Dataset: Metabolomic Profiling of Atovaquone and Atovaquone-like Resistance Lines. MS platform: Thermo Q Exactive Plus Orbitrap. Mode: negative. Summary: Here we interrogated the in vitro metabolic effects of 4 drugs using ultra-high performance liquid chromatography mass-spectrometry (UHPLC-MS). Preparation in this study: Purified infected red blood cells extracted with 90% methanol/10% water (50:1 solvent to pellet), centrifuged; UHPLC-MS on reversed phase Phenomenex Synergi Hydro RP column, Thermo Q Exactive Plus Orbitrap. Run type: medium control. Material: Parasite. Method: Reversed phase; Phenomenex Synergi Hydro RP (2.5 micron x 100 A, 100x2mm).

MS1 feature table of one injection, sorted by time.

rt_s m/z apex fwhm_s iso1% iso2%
434 254.902 2.3e5 10 - -
434 96.952 1.7e5 5 - -
434 253.101 1.5e5 9 - -
434 134.865 1.3e5 18 - -
434 330.870 1.3e5 14 - -
434 304.847 8.7e4 9 - -
435 252.905 5.9e5 16 - -
435 428.847 2.3e5 15 - -
435 96.834 1.4e5 6 - -
435 170.920 9.2e4 17 - -
435 188.963 9.1e4 25 - -
435 96.989 8.5e4 6 - -
435 232.902 8.0e4 10 - -
435 96.979 4.6e5 5 - -
435 190.905 2.8e5 12 - -
435 158.939 2.0e5 12 - -
435 420.226 1.8e5 11 - -
435 418.229 1.8e5 7 - -
435 336.887 1.6e5 7 - -
435 366.847 1.5e5 11 - -
435 194.966 1.5e5 3 - -
435 158.846 1.3e5 13 - -
435 568.052 1.2e5 4 - -
435 194.922 9.8e4 13 - -
435 197.835 8.6e4 6 - -
435 744.760 8.4e4 10 - -
435 270.867 8.1e4 8 - -
435 177.845 8.0e4 6 - -
436 96.960 4.2e5 2 - -
436 94.925 2.6e5 11 - -
436 434.864 1.9e5 7 - -
436 250.158 1.7e5 8 - -
436 158.040 1.1e5 12 - -
437 264.173 4.0e5 4 19 34
437 96.980 3.2e5 2 - -
437 248.142 1.6e5 14 - -
437 184.038 1.6e5 6 - -
437 96.987 1.2e5 7 - -
437 684.039 9.0e4 3 - -
437 782.017 8.3e4 3 - -
437 96.963 2.3e5 7 - -
437 230.923 2.0e5 22 - -
437 300.150 1.6e5 5 - -
437 194.927 1.6e5 7 - -
437 132.930 9.7e4 4 - -
437 302.147 8.6e4 5 - -
438 272.155 5.7e5 10 - -
438 274.152 4.1e5 11 - -
438 164.837 3.5e5 2 - -
438 168.923 1.6e5 19 - -
438 96.953 1.2e5 5 - -
438 336.195 8.4e4 5 - -
438 210.090 1.7e5 6 - -
438 292.973 1.0e5 3 - -
438 276.149 9.2e4 10 - -
439 158.925 4.6e5 8 - -
439 267.166 2.8e5 5 12 -
439 168.043 1.5e5 6 - -
439 96.834 1.0e5 7 - -
439 96.982 9.1e4 5 - -
440 100.933 3.8e5 7 - -
440 194.974 3.0e5 5 - -
440 413.964 1.8e5 4 27 71
440 582.067 1.5e5 4 - -
440 680.044 1.1e5 3 - -
440 131.944 8.7e4 6 - -
440 96.979 3.6e5 5 - -
440 127.017 3.1e5 4 - -
440 194.920 1.9e5 8 - -
440 96.987 1.6e5 6 - -
440 484.091 1.4e5 3 - -
440 228.129 1.1e5 5 - -
440 96.983 8.7e4 5 - -
441 249.174 2.4e5 5 - -
441 274.134 1.2e5 5 - -
441 321.231 1.1e5 5 22 -
441 264.110 8.9e4 5 - -
441 284.155 3.6e5 5 13 65
441 262.113 1.6e5 5 - -
442 162.077 1.3e5 14 - -
442 136.917 8.2e4 17 - -
442 141.017 2.4e5 8 - -
442 211.010 1.9e5 15 - -
442 237.797 1.5e5 12 - -
442 119.035 1.5e5 15 - -
442 96.952 1.2e5 5 - -
442 176.859 1.1e5 12 - -
442 88.988 8.1e4 8 - -
443 236.804 4.1e5 12 - -
443 235.800 4.0e5 12 - -
443 232.799 3.7e5 12 - -
443 238.796 3.6e5 10 - -
443 152.872 2.6e5 11 - -
443 179.860 1.5e5 10 - -
444 236.796 2.3e5 9 - -
444 177.860 2.1e5 5 - -
444 130.087 5.4e5 31 8 -
444 233.803 4.5e5 11 - -
444 238.801 4.0e5 13 - -
444 137.892 3.0e5 13 - -
444 235.797 2.4e5 12 - -
444 100.933 1.6e5 10 - -
444 240.798 1.4e5 12 - -
444 182.861 1.3e5 12 - -
444 116.072 1.1e5 30 - -
444 179.857 8.5e4 11 - -
445 180.859 3.5e5 12 - -
445 171.041 1.7e5 8 - -
445 182.856 1.2e5 11 - -
445 96.980 1.2e5 2 - -
445 127.017 3.0e5 5 - -
445 103.040 2.5e5 6 5 -
445 178.859 2.3e5 14 - -
445 174.861 2.2e5 8 - -
445 158.046 9.0e4 15 - -
445 148.061 8.7e4 15 - -
445 148.864 8.6e4 5 - -
446 96.979 1.7e5 4 - -
448 115.921 1.9e5 20 - -
449 173.057 4.1e5 7 8 -
449 164.072 1.1e5 9 - -
450 274.887 8.9e4 22 - -
454 127.017 3.1e5 6 - -
457 87.008 9.7e4 5 - -
457 145.087 8.3e4 11 - -
457 236.796 8.9e4 11 - -
459 261.157 3.6e5 33 - -
459 187.036 8.7e4 16 - -
461 127.017 3.6e5 11 - -
461 132.900 1.9e5 4 - -
461 260.163 1.4e5 31 - -
461 295.006 8.0e4 24 - -
462 267.011 2.3e5 8 8 8
462 148.864 1.6e5 17 - -
463 129.056 2.8e5 17 - -
464 146.032 2.9e5 37 - -
467 89.024 3.8e5 14 - -
467 127.017 3.5e5 2 - -
467 129.032 1.1e5 2 - -
468 144.870 6.3e5 20 - -
468 148.864 2.1e5 4 - -
468 132.900 1.9e5 8 - -
468 221.951 2.9e5 6 - -
468 157.025 2.2e5 5 - -
468 131.035 1.0e5 16 - -
469 200.969 2.3e5 5 - -
469 145.027 8.5e4 11 - -
469 257.928 2.2e5 6 - -
469 319.928 1.7e5 6 - -
469 400.946 1.1e5 5 - -
470 156.043 1.1e5 17 - -
470 173.082 9.3e4 9 - -
471 100.040 1.8e5 29 - -
471 157.087 1.1e5 11 - -
471 145.062 8.7e4 14 - -
472 144.035 4.8e5 34 - -
472 146.046 1.8e5 20 - -
472 126.020 2.5e5 2 - -
472 145.050 2.0e5 16 - -
472 96.922 1.7e5 31 - -
473 253.101 2.2e5 28 - -
473 130.944 1.9e5 7 - -
473 118.051 1.7e5 8 - -
473 167.006 1.6e5 8 - -
473 165.009 4.9e5 6 - -
473 168.013 3.0e5 7 - -
473 116.035 1.9e5 20 - -
473 162.842 1.8e5 21 - -
473 366.161 1.2e5 11 - -
474 131.042 5.6e5 7 - -
474 112.986 3.1e5 18 - -
474 127.017 2.8e5 9 - -
474 239.932 2.1e5 7 - -
474 237.935 3.5e5 5 - -
474 255.098 2.8e5 34 - -
474 362.167 1.5e5 32 - -
474 102.020 1.3e5 10 - -
475 185.970 2.6e5 5 - -
475 125.498 1.2e5 2 - -
475 85.030 8.5e4 5 - -
476 279.059 6.3e5 7 15 -
476 164.033 3.6e5 7 - -
476 289.067 3.0e5 3 - -
476 122.976 2.1e5 3 - -
476 101.024 1.7e5 56 - -
476 353.979 1.6e5 4 - -
476 258.075 1.5e5 7 - -
476 209.990 1.5e5 4 - -
476 295.006 9.4e4 6 - -
476 242.007 2.9e5 3 - -
476 155.002 2.9e5 3 - -
476 331.001 2.3e5 5 - -
476 136.892 1.9e5 13 - -
477 139.015 4.2e5 6 - -
477 129.053 3.1e5 8 - -
477 180.007 2.8e5 6 - -
477 273.073 2.3e5 4 - -
477 420.226 2.2e5 8 - -
477 116.072 2.0e5 51 - -
477 424.067 1.2e5 3 - -
477 128.008 5.7e5 2 - -
477 227.960 3.5e5 6 - -
477 234.798 1.9e5 2 - -
477 130.035 1.4e5 3 - -
478 418.229 1.9e5 12 - -
478 364.164 1.7e5 33 - -
478 247.994 2.2e5 17 - -
478 129.024 1.5e5 5 - -
479 116.929 5.8e5 8 - -
479 114.056 2.3e5 99 - -
479 186.997 1.5e5 10 - -
479 146.867 1.5e5 11 - -
479 178.858 1.4e5 3 - -
479 182.861 1.0e5 10 - -
480 216.928 5.6e5 25 - -
480 180.859 1.8e5 21 - -
480 236.804 1.8e5 8 - -
480 111.020 1.6e5 76 - -
480 252.905 1.6e5 30 - -
480 292.923 1.5e5 12 - -
480 143.071 1.4e5 4 - -
480 177.860 1.3e5 23 - -
480 236.795 9.5e4 7 - -
480 182.856 9.0e4 5 - -
480 230.801 3.6e5 7 - -
480 176.936 3.1e5 17 - -
480 119.035 2.2e5 9 - -
480 238.801 2.1e5 7 - -
480 232.798 1.6e5 8 - -
480 174.861 1.3e5 16 - -
480 192.902 1.3e5 10 - -
480 422.223 1.0e5 6 - -
481 116.972 3.9e5 3 - -
481 233.799 3.4e5 7 - -
481 336.887 1.3e5 11 - -
481 179.860 1.1e5 11 - -
481 236.799 4.7e5 8 - -
481 130.944 3.7e5 5 - -
481 232.801 3.3e5 8 - -
481 190.905 1.9e5 10 - -
481 233.803 1.8e5 7 - -
481 238.796 1.5e5 7 - -
481 276.884 8.6e4 12 - -
482 234.802 4.4e5 8 - -
482 231.802 2.8e5 7 - -
482 234.798 2.7e5 8 - -
482 314.905 2.1e5 15 - -
482 274.887 2.0e5 30 - -
482 128.076 1.7e5 3 - -
482 178.859 1.3e5 5 - -
482 235.797 1.0e5 9 - -
482 127.878 8.6e4 3 - -
483 156.925 5.6e5 38 - -
483 228.803 3.1e5 8 - -
483 214.884 2.2e5 36 - -
483 235.800 1.6e5 7 - -
483 152.884 1.3e5 35 - -
483 144.869 1.1e5 36 - -
483 118.051 9.3e4 49 - -
483 270.845 8.4e4 35 - -
483 272.842 8.3e4 32 - -
484 128.020 5.5e5 2 - -
484 212.887 2.9e5 36 - -
484 332.846 1.0e5 13 - -
484 150.886 1.3e5 36 - -
484 138.890 1.1e5 14 - -
484 191.020 1.1e5 8 - -
485 164.072 3.8e5 45 - -
485 301.059 3.8e5 5 - -
485 153.868 2.8e5 35 - -
485 152.872 2.8e5 22 - -
485 196.895 1.1e5 74 - -
485 148.044 9.7e4 42 - -
485 133.014 9.2e4 34 - -
485 359.018 8.0e4 7 - -
485 155.866 1.8e5 29 - -
485 261.041 1.5e5 6 - -
485 281.027 8.8e4 6 - -
485 158.082 8.0e4 41 - -
485 138.875 8.0e4 4 - -
486 399.948 1.7e5 33 - -
487 132.900 4.3e5 30 - -
487 214.113 1.3e5 35 - -
487 401.945 1.2e5 35 - -
487 285.085 1.1e5 5 - -
488 180.842 5.1e5 10 - -
488 255.233 9.8e4 48 - -
488 178.844 4.8e5 10 - -
488 321.231 2.1e5 31 - -
489 209.959 2.7e5 8 - -
490 176.896 5.3e5 9 - -
490 138.875 3.0e5 9 - -
490 198.878 1.9e5 9 - -
490 158.845 1.6e5 7 - -
490 305.990 1.4e5 6 - -
490 140.872 1.3e5 10 - -
490 345.970 1.3e5 10 - -
491 246.045 6.3e5 8 9 27
491 287.997 5.7e5 7 8 -
491 178.894 5.2e5 10 - -
491 244.047 4.8e5 9 11 -
491 160.843 3.0e5 6 - -
491 207.961 2.5e5 8 - -
491 200.876 2.0e5 8 - -
491 300.110 1.1e5 8 - -
491 182.825 1.0e5 7 - -
491 143.912 8.7e4 10 - -
491 307.988 8.0e4 7 - -
491 136.877 2.7e5 9 - -
491 162.841 1.4e5 7 - -
491 142.917 1.1e5 8 - -
491 161.889 9.2e4 30 - -
491 160.922 8.0e4 7 - -
492 302.108 1.5e5 8 - -
492 346.057 1.2e5 7 - -
492 141.914 9.3e4 10 - -
493 140.919 9.7e4 8 - -
493 262.040 9.5e4 9 - -
494 119.035 3.5e5 33 - -
494 129.056 2.4e5 88 - -
494 139.017 1.1e5 8 - -
494 216.110 8.6e4 33 - -
494 178.859 8.0e4 4 - -
494 185.043 1.6e5 8 - -
495 145.087 2.0e5 55 - -
495 128.020 8.9e4 4 - -
497 185.043 2.2e5 3 - -
498 112.986 2.9e5 42 - -
499 211.074 3.8e5 30 - -
499 127.017 1.9e5 20 - -
499 164.889 1.4e5 31 - -
499 162.842 1.1e5 23 - -
499 210.931 9.8e4 32 - -
499 162.888 9.7e4 32 - -
499 206.870 9.4e4 31 - -
499 171.103 8.9e4 108 - -
499 192.958 5.0e5 30 - -
499 198.054 1.6e5 33 - -
499 102.957 1.3e5 26 - -
499 164.839 1.2e5 21 - -
499 158.890 1.0e5 32 - -
499 170.911 1.0e5 27 - -
501 162.893 1.0e5 36 - -
501 98.967 8.6e4 33 - -
502 248.142 8.2e4 31 - -
503 185.043 2.5e5 6 - -
504 286.152 1.5e5 30 - -
504 213.071 1.2e5 28 - -
504 188.963 1.0e5 28 - -
505 159.030 2.7e5 13 - -
505 218.090 2.4e5 30 - -
505 216.093 3.7e5 30 - -
505 284.155 2.3e5 28 - -
506 149.045 9.5e4 29 - -
506 117.056 9.0e4 28 - -
506 185.043 2.9e5 3 - -
508 127.017 1.6e5 3 - -
508 194.955 1.8e5 27 - -
508 201.025 1.4e5 28 - -
508 160.935 1.3e5 20 - -
508 139.017 1.3e5 20 - -
508 169.048 1.3e5 21 - -
509 138.020 6.3e5 9 8 -
509 186.966 3.4e5 28 - -
509 160.999 3.0e5 19 - -
509 202.987 2.2e5 24 - -
509 143.021 1.6e5 30 - -
509 114.934 1.4e5 24 - -
509 132.923 1.2e5 25 - -
509 160.893 8.8e4 33 - -
510 156.991 2.1e5 29 - -
510 168.914 1.6e5 28 - -
510 272.155 1.3e5 24 - -
510 260.975 9.1e4 21 - -
510 204.124 9.3e4 21 - -
511 234.976 2.9e5 32 - -
511 198.975 2.0e5 24 - -
511 158.118 1.8e5 21 - -
511 171.027 1.4e5 21 - -
511 195.043 1.3e5 27 - -
511 176.981 9.0e4 3 - -
511 146.983 8.2e4 21 - -
511 305.023 2.1e5 21 - -
511 104.043 8.9e4 27 - -
512 117.929 2.6e5 27 6 -
512 274.962 9.9e4 23 - -
513 185.043 3.5e5 9 - -
513 155.002 3.1e5 28 - -
513 209.004 1.8e5 23 - -
513 131.944 1.4e5 27 - -
513 162.996 8.6e4 19 - -
513 299.006 3.4e5 24 - -
513 158.046 1.3e5 7 - -
513 236.971 1.2e5 30 - -
515 239.906 9.9e4 4 - -
516 121.944 4.7e5 4 - -
516 227.117 3.9e5 5 8 36
516 99.962 3.7e5 5 - -
516 188.017 1.8e5 4 - -
516 162.914 1.7e5 2 - -
